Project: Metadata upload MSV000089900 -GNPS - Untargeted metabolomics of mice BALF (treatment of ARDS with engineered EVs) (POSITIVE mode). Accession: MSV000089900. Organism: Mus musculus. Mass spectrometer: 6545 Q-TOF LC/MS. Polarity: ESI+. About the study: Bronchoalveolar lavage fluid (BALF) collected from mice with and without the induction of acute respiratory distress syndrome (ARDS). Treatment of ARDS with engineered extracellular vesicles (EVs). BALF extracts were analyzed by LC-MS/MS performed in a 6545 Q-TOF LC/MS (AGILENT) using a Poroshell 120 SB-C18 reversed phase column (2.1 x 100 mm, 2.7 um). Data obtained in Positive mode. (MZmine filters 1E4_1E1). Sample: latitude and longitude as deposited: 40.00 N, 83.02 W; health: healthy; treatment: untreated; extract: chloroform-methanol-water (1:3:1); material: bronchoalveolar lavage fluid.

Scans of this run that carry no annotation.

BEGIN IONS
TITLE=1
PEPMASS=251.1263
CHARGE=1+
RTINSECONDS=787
93.002 999
97.062 302
117.002 296
147.078 233
149.100 482
149.121 64
169.059 572
176.949 577
192.105 180
202.984 848
207.125 529
207.169 343
215.866 59
218.992 345
232.957 411
233.071 910
233.110 515
251.124 745
END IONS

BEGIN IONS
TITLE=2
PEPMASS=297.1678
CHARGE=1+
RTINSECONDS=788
109.100 39
141.016 88
153.051 28
163.109 111
169.101 127
169.968 48
170.940 62
195.096 21
203.931 96
218.937 13
218.960 53
246.953 98
247.055 21
248.984 18
251.088 79
261.151 61
278.881 56
297.170 999
END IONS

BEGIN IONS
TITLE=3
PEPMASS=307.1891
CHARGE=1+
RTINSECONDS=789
59.051 102
100.112 81
125.094 93
160.995 60
183.066 87
210.913 58
219.139 57
224.030 153
240.881 72
252.061 131
253.004 47
256.921 61
256.993 61
257.083 125
257.870 69
275.091 128
289.075 65
307.188 999
END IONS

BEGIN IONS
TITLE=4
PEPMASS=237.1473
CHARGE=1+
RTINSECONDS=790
66.986 355
84.964 303
87.955 156
88.948 89
113.092 195
127.035 211
132.994 209
145.026 489
158.991 242
172.931 904
192.941 223
204.982 166
205.043 182
218.940 166
218.999 118
219.069 25
219.111 24
237.148 999
END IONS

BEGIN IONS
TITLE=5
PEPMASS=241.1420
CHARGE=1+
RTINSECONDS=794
60.081 58
111.113 203
113.059 284
177.078 867
189.162 811
189.237 35
190.939 730
195.051 280
196.093 999
196.160 82
212.804 192
220.951 567
220.987 64
223.101 317
241.144 626
END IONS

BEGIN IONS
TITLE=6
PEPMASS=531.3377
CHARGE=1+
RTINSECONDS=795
54.986 30
87.044 44
89.063 36
103.078 44
133.083 39
188.102 21
192.996 30
266.173 34
277.099 21
282.138 24
288.155 999
365.046 29
433.003 25
482.186 20
492.996 34
493.323 60
511.334 528
512.329 25
END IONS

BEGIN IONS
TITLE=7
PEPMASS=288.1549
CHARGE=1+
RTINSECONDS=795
60.080 76
64.976 61
81.069 120
155.142 19
161.031 51
194.010 63
208.171 51
214.120 69
224.869 45
224.911 77
225.183 27
226.179 41
229.005 120
249.056 29
256.989 48
265.137 171
270.142 145
288.155 999
END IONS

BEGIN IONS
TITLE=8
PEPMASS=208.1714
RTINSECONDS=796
76.106 42
121.099 237
146.976 121
162.973 122
163.145 184
163.190 6
176.999 22
179.928 65
180.175 126
189.983 45
190.047 49
190.964 74
191.948 200
192.006 12
208.168 999
END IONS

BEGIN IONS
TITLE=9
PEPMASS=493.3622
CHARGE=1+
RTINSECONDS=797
59.049 37
73.027 26
89.060 50
111.058 47
203.936 22
233.124 23
248.147 23
250.179 682
266.172 999
266.276 23
267.175 62
337.125 28
461.266 31
471.247 30
END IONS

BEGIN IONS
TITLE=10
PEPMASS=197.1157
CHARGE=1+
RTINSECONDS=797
84.962 374
88.977 455
109.064 265
121.006 589
121.932 237
124.118 77
132.978 726
134.925 244
141.042 443
145.030 872
150.969 815
162.926 903
165.050 810
165.097 43
179.029 158
179.140 999
END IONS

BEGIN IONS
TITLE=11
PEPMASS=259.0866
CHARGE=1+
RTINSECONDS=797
52.914 65
56.963 135
84.960 999
109.032 360
155.104 331
167.022 30
167.074 205
174.963 159
194.859 137
194.911 129
195.071 867
207.035 112
208.942 199
215.070 84
224.062 160
244.074 126
259.087 38
END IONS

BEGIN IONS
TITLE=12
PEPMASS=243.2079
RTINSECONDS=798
104.905 22
156.135 16
181.161 27
198.146 7
198.182 17
208.172 77
208.878 8
210.187 26
210.945 31
225.199 15
226.178 122
243.208 999
END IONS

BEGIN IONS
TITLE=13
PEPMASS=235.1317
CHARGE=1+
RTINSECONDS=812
53.041 702
56.965 141
121.867 153
133.102 146
141.824 41
151.079 178
160.884 619
169.932 288
184.961 436
202.935 999
202.993 339
216.996 267
227.053 340
END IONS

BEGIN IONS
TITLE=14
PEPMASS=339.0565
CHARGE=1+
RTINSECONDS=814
57.032 56
71.051 62
84.956 69
90.975 77
107.087 77
163.148 141
209.084 64
225.144 58
241.100 91
268.095 59
285.172 83
289.890 75
293.167 113
303.197 64
307.191 275
318.960 60
321.155 171
339.057 999
END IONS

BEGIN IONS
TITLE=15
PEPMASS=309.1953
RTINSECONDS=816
111.081 999
177.107 576
214.145 941
235.033 386
238.267 276
247.172 326
254.093 568
258.997 271
263.152 318
273.215 252
276.917 290
277.021 681
277.853 581
277.922 567
277.940 507
290.945 351
291.159 996
293.046 436
END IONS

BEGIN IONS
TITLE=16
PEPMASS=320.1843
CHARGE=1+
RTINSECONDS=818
57.069 124
60.077 82
81.069 79
97.014 58
113.062 81
115.038 283
135.120 63
149.014 74
190.008 104
214.115 56
219.008 58
232.192 68
255.870 85
256.128 112
270.111 155
289.002 78
292.925 60
320.186 999
END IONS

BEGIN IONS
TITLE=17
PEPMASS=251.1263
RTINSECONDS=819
84.960 40
130.143 8
167.149 38
184.010 46
204.985 50
214.950 9
219.018 30
219.085 29
251.126 999
END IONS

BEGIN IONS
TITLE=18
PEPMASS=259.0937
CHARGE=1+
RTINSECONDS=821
81.068 435
84.958 732
84.992 775
119.084 252
125.133 319
164.873 353
194.905 250
194.935 999
194.945 716
196.941 558
199.150 406
208.905 724
208.949 483
224.978 538
226.869 549
226.906 326
227.981 350
241.189 312
END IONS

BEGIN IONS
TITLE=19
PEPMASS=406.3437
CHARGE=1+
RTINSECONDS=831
85.053 45
89.061 39
102.091 57
132.098 106
133.083 73
146.117 83
155.108 50
216.112 44
256.262 367
282.261 73
287.987 41
300.292 999
322.838 111
326.287 78
344.301 385
362.319 35
370.308 42
388.322 200
END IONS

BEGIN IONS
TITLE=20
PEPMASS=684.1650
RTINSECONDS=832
89.056 8
231.123 53
234.197 8
356.230 15
403.404 7
579.140 7
594.173 12
638.159 148
641.042 7
646.827 11
661.355 15
675.348 68
680.275 66
680.370 12
684.166 999
END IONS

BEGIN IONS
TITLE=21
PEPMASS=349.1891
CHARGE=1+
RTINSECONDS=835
57.068 231
149.070 326
203.028 300
203.103 401
205.034 234
213.173 308
243.086 284
245.136 412
247.091 360
249.114 282
255.160 500
261.100 763
262.101 377
271.154 291
299.148 700
299.279 396
317.160 999
349.189 966
END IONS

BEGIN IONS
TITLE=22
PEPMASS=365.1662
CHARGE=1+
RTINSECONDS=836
57.068 99
175.108 69
187.147 96
202.999 81
239.105 69
239.252 80
255.109 123
259.060 322
271.136 489
272.141 92
275.123 123
277.073 516
301.102 145
301.295 60
305.212 71
332.824 87
333.138 999
333.202 205
END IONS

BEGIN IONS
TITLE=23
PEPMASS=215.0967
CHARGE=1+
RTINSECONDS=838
84.959 525
85.081 137
110.009 102
111.047 29
136.933 375
140.916 283
150.917 62
155.000 59
160.938 65
165.092 53
170.929 70
171.217 59
182.956 238
182.989 103
183.070 999
196.881 108
201.078 137
END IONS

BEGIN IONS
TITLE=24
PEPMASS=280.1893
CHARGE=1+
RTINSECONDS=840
57.072 92
80.947 64
177.087 37
205.153 29
205.175 7
205.984 123
206.040 10
213.947 29
216.093 55
218.951 55
237.850 100
248.175 39
262.162 35
280.190 999
END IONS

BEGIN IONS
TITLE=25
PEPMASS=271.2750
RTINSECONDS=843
206.886 55
211.008 22
235.209 24
238.922 12
238.966 15
239.053 23
239.965 53
252.959 30
254.925 49
254.957 9
255.160 30
271.276 999
END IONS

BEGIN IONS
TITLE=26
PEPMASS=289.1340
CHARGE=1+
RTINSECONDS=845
70.979 57
84.995 68
90.976 99
98.976 367
106.084 78
111.983 110
112.990 89
169.046 65
169.091 999
207.104 60
213.122 51
225.118 63
242.245 73
243.129 910
245.091 111
271.247 65
272.256 51
289.131 113
END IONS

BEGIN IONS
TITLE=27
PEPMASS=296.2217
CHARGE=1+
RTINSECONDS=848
55.018 34
59.047 47
107.906 52
161.814 24
170.994 30
177.054 131
180.068 79
185.946 88
205.063 50
245.955 25
250.166 83
264.163 137
264.193 999
265.068 28
296.224 652
END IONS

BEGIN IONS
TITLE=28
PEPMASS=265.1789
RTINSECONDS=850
57.068 80
70.980 58
89.062 41
118.054 62
121.029 115
149.053 43
177.109 48
179.109 141
200.940 63
205.018 72
205.183 45
219.999 35
232.829 57
232.943 55
233.031 34
248.229 82
251.106 84
265.178 999
END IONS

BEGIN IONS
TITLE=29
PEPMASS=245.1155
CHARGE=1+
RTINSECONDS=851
57.069 279
80.949 182
83.048 164
87.045 216
98.973 323
129.006 136
137.106 264
153.000 342
157.033 323
178.053 56
183.015 544
184.971 195
198.910 59
200.107 66
213.135 198
224.842 242
227.047 162
245.119 999
END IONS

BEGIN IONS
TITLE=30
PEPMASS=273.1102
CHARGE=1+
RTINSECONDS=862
73.027 999
84.960 477
114.972 855
114.986 212
136.905 718
187.010 842
187.036 37
195.173 557
200.954 774
210.201 258
210.947 175
222.903 185
222.950 657
222.985 45
226.828 444
227.110 444
241.129 550
241.807 177
END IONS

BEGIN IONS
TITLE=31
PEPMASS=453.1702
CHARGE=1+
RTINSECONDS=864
59.046 38
115.075 45
141.016 36
147.101 71
252.148 59
259.059 41
271.862 67
279.161 78
295.095 45
297.172 53
334.220 34
388.708 101
388.918 47
397.167 59
406.939 41
407.230 85
417.181 73
453.169 999
END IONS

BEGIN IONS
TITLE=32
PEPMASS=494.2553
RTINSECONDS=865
80.049 112
119.083 18
119.125 16
133.087 31
135.078 14
168.109 27
250.156 16
265.164 15
295.118 34
323.183 14
415.213 162
441.457 8
461.883 6
470.692 10
475.063 32
478.267 28
494.254 999
END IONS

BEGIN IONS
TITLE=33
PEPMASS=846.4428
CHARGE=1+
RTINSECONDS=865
57.032 21
61.027 43
69.033 23
73.066 24
119.086 999
121.098 39
127.039 32
133.070 33
135.080 246
146.978 28
281.141 120
295.126 31
415.212 654
454.236 32
693.714 27
818.398 33
END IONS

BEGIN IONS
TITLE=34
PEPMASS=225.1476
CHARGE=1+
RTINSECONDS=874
58.072 763
71.049 823
71.087 999
84.959 206
95.084 412
109.064 261
111.033 256
124.114 211
149.129 270
155.071 558
168.980 434
178.965 598
207.184 389
225.149 562
END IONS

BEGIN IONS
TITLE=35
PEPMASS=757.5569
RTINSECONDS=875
71.075 20
235.817 44
245.134 33
554.176 21
574.489 15
704.546 33
709.951 38
724.481 51
732.552 13
733.866 44
738.104 9
747.041 30
748.461 27
752.821 16
754.139 61
755.335 34
755.829 61
757.555 999
END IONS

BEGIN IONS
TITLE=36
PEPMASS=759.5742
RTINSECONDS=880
125.002 27
184.077 38
209.101 25
298.307 30
640.589 45
647.242 88
695.700 28
721.965 24
727.385 32
728.242 25
732.773 31
734.463 26
750.969 93
751.472 74
753.456 102
756.108 48
757.240 81
759.571 999
END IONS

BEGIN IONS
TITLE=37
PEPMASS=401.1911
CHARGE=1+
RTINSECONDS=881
81.018 784
94.027 165
95.032 45
108.042 107
136.073 89
137.082 76
164.105 133
178.120 99
179.129 40
193.143 51
203.108 44
204.015 90
221.176 999
236.163 269
285.141 262
350.841 52
369.160 49
401.195 224
END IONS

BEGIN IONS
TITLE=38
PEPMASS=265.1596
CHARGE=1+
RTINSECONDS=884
56.962 787
91.055 359
162.925 557
163.112 632
165.109 819
169.082 607
170.926 439
179.037 999
179.062 150
193.086 340
193.104 163
200.938 209
202.974 132
208.988 144
223.059 170
233.018 845
233.150 264
247.883 213
END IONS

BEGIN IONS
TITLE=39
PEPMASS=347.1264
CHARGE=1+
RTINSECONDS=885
61.038 157
73.030 150
77.003 285
127.110 197
145.106 382
236.956 463
238.879 96
241.021 143
260.898 173
275.082 80
279.120 113
297.047 660
297.203 184
301.178 211
311.121 320
315.130 130
328.842 173
347.125 999
END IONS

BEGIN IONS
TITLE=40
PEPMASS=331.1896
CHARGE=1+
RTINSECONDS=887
85.064 94
101.057 72
135.118 163
149.058 170
175.040 102
202.998 95
211.103 161
238.927 84
251.034 92
258.116 140
266.900 124
266.925 106
266.990 127
271.161 81
281.122 83
298.967 100
299.128 153
331.189 999
END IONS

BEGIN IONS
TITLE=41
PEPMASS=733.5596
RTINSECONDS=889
86.094 18
184.073 63
340.892 6
611.907 21
618.940 6
652.984 11
684.922 13
701.403 10
714.999 11
716.347 12
728.430 7
730.217 22
731.146 10
733.558 999
END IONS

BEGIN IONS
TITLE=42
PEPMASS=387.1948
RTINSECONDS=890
197.076 24
216.160 8
257.151 39
258.153 7
274.847 7
295.191 35
296.198 22
314.220 9
331.130 43
355.211 22
356.217 10
364.332 6
371.787 20
387.194 999
END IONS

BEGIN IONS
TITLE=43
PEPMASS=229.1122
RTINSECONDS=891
83.050 17
95.018 152
95.037 24
109.100 86
135.114 61
194.163 109
196.866 33
197.083 637
197.183 17
197.240 18
197.838 17
213.074 288
229.112 999
END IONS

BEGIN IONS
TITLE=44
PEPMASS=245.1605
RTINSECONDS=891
154.128 109
175.058 33
181.106 258
191.183 37
192.186 187
210.190 32
213.071 67
213.135 999
227.046 63
227.157 52
227.178 31
229.085 50
245.159 974
END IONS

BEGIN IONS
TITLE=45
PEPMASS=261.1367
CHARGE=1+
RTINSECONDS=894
56.966 46
88.989 99
111.118 156
167.141 55
173.818 27
197.085 999
198.088 24
203.182 51
222.909 90
228.988 24
233.028 71
243.131 96
END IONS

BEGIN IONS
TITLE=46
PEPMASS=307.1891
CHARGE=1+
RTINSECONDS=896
80.950 267
144.076 94
160.990 216
163.070 73
182.151 114
197.085 664
203.051 124
214.933 119
220.007 96
237.145 75
239.012 90
251.018 352
256.950 105
261.170 160
261.186 73
289.181 177
289.213 135
307.189 999
END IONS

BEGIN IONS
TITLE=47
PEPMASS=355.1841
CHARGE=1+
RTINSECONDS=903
73.045 170
84.962 266
97.102 204
100.989 517
103.074 336
107.088 198
124.081 190
135.115 226
146.997 999
201.081 876
255.088 214
267.000 152
292.188 155
293.143 314
295.228 169
319.223 269
323.247 268
355.179 438
END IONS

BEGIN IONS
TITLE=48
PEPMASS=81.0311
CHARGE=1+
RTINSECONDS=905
65.991 999
66.034 49
79.051 488
END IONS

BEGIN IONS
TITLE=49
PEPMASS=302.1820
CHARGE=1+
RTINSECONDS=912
74.059 145
83.083 141
104.999 21
121.109 33
144.092 132
237.973 203
238.042 9
242.837 45
256.266 235
260.145 29
269.979 92
302.181 999
END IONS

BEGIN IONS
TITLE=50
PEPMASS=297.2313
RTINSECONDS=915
60.079 917
107.085 526
167.072 806
168.073 999
191.184 776
205.102 364
209.189 125
265.074 392
265.140 343
279.226 271
281.047 649
281.076 91
END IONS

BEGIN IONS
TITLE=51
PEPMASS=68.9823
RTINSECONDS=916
68.982 753
69.012 20
69.069 999
END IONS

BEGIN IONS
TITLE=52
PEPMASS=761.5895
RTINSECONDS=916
86.097 19
184.073 65
185.069 21
525.563 30
580.880 25
644.313 8
730.426 13
732.688 9
739.320 50
739.486 14
745.298 49
746.512 49
746.578 8
754.462 10
757.307 50
757.475 52
760.019 7
761.586 999
END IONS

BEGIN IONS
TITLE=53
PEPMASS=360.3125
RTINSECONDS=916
112.137 5
191.185 11
260.240 47
285.112 29
297.302 15
314.280 13
316.198 19
321.062 53
325.268 25
328.081 38
342.852 11
343.151 56
343.244 28
344.236 5
354.381 5
360.315 999
END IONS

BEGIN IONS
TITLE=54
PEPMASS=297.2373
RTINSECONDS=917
121.105 149
129.054 801
135.138 71
139.074 438
143.097 110
167.071 455
191.177 345
258.282 161
261.204 999
264.897 160
264.958 523
272.956 375
279.193 401
279.226 441
END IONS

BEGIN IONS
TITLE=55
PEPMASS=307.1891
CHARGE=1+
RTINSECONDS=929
71.088 354
101.059 143
113.061 394
149.100 252
160.991 77
209.049 175
212.925 221
228.889 701
228.925 48
251.044 160
254.907 83
289.181 274
307.188 999
END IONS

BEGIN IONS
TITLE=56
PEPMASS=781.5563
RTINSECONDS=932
86.099 16
146.977 14
184.072 29
392.095 10
581.938 40
598.484 14
631.136 7
721.458 10
745.374 5
751.699 55
751.812 6
757.549 19
771.475 20
771.529 6
772.524 32
781.554 999
END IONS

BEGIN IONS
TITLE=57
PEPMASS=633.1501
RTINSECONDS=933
87.041 28
89.061 32
209.140 17
221.137 20
257.172 15
265.159 21
334.182 17
337.212 30
363.235 26
473.291 24
486.299 9
535.790 22
612.642 12
612.953 12
625.384 47
627.220 84
630.231 20
633.148 999
END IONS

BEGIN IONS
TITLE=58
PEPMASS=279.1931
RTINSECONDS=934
149.020 50
155.105 20
167.036 14
176.999 6
249.817 54
258.930 40
261.138 26
279.194 999
END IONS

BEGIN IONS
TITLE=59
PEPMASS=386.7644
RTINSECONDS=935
242.204 13
242.997 9
246.032 11
293.185 15
295.194 108
350.312 34
354.237 9
369.282 29
369.360 14
378.773 39
386.763 999
END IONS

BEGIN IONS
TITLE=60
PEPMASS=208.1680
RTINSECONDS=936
175.988 132
208.165 999
END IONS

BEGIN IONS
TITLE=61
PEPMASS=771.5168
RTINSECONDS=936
195.000 34
337.265 34
453.475 22
467.271 12
540.299 7
599.507 27
672.232 59
672.328 7
677.488 10
708.443 7
715.890 10
726.557 9
757.148 19
762.502 7
766.168 11
767.327 46
767.375 9
771.516 999
END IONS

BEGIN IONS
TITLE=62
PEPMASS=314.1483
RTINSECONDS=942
91.055 231
92.058 23
149.024 76
150.027 116
150.947 10
205.086 247
206.091 320
240.075 39
251.195 14
314.147 999
END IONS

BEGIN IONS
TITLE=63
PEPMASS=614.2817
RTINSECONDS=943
103.074 36
177.111 22
279.181 52
285.181 66
301.139 102
302.149 52
314.758 20
335.126 634
335.259 64
336.130 638
337.123 17
514.619 30
551.797 48
569.024 22
582.180 21
590.825 27
610.178 37
614.281 999
END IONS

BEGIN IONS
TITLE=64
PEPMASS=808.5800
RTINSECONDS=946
109.096 9
184.072 11
185.078 69
412.206 27
478.330 18
478.354 10
663.487 7
754.532 14
773.693 9
799.678 69
802.850 30
806.919 9
808.579 999
END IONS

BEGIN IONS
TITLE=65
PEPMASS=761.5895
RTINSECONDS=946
75.099 5
185.083 7
481.517 24
580.350 29
580.395 5
596.816 24
743.410 15
756.936 14
761.590 999
END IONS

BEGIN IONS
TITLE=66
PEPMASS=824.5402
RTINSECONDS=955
159.853 5
342.309 18
726.505 18
756.547 48
781.367 6
807.862 55
815.498 9
816.466 7
817.494 10
817.943 42
818.201 31
819.215 7
821.443 6
822.523 26
824.539 999
END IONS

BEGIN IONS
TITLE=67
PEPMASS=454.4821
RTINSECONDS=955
117.083 10
239.148 5
240.152 8
269.167 15
356.206 9
394.246 17
409.347 40
419.247 54
419.339 10
422.834 18
422.998 8
437.255 7
438.733 42
445.328 5
454.483 999
END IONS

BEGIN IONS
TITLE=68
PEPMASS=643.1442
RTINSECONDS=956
265.163 8
268.159 7
275.158 25
433.794 5
498.385 15
533.278 5
570.550 37
570.608 6
601.381 12
619.710 6
628.885 7
634.081 20
635.710 29
637.598 8
638.783 5
640.026 29
643.145 999
END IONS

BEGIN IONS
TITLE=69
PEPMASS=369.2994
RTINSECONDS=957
147.122 38
269.710 6
305.235 23
343.686 19
351.259 31
351.309 9
352.219 5
369.299 999
END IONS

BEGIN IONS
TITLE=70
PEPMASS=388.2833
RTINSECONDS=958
71.084 6
332.298 5
342.199 8
353.264 14
356.184 15
371.321 16
371.757 25
372.202 22
372.784 11
378.778 22
388.282 999
END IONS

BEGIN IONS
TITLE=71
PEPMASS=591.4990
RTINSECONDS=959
133.087 9
177.115 13
239.136 11
250.161 25
269.196 19
313.190 8
316.863 23
344.227 14
349.206 15
398.282 12
429.937 35
513.823 11
551.713 21
559.013 9
573.384 7
585.700 37
588.782 41
591.497 999
END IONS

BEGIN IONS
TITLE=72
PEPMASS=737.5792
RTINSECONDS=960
90.060 15
147.101 38
185.077 21
205.143 25
510.305 23
673.075 17
673.413 25
704.990 8
714.935 6
717.419 36
720.416 7
731.758 13
732.453 5
732.790 27
735.247 6
737.580 999
END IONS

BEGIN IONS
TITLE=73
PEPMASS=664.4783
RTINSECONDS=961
59.049 34
64.999 20
103.072 16
327.083 19
349.200 21
395.259 17
411.258 20
425.279 15
473.963 33
532.352 44
545.328 49
552.331 18
623.586 29
646.678 46
655.181 33
659.398 31
662.963 16
664.476 999
END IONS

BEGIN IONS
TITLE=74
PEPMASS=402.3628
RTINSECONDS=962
236.143 15
283.265 27
297.172 15
327.213 37
367.314 35
370.142 36
371.113 43
385.749 46
386.080 31
386.247 46
386.763 650
387.039 15
387.260 42
387.295 22
402.363 999
END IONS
